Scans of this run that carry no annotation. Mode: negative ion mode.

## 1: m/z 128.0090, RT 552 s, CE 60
TALL | 92.340
MEDIUM | 57.414	62.330	82.168	97.432	115.767

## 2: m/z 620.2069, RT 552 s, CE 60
TALL | 60.449	68.722	86.392	92.341	130.289	196.699	274.675	334.115	336.094	499.285

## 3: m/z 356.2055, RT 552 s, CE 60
TALL | 61.987
MEDIUM | 53.269	60.394	74.103	81.518	92.340	92.345	159.372	222.590

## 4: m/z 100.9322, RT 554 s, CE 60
TALL | 99.924
MEDIUM | 100.925	100.932
SHORT | 100.959

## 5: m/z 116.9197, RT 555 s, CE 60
TALL | 99.924
MEDIUM | 100.925

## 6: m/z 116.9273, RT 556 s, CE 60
TALL | 99.924
MEDIUM | 100.925	116.927

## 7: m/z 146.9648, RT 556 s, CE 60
TALL | 61.987
SHORT | 87.924

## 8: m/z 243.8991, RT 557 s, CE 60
TALL | 61.987

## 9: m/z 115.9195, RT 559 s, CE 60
TALL | 99.924
MEDIUM | 115.919
SHORT | 100.924

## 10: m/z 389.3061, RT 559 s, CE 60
TALL | 59.248	60.934	91.701	122.146	128.307	306.328	372.603

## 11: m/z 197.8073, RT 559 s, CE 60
TALL | 61.987	162.838
MEDIUM | 100.120	160.841

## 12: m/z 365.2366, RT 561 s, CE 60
TALL | 96.959
MEDIUM | 79.956	250.556
SHORT | 52.485	59.762	66.689	81.495	326.307

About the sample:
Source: Rattus norvegicus
Acquired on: Thermo Q Exactive Orbitrap
Material: feces
Treatment: normal saline (CCl4 model control)
Time: 2 weeks
Health: CCl4-induced liver fibrosis
This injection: sample source: normal saline
Title: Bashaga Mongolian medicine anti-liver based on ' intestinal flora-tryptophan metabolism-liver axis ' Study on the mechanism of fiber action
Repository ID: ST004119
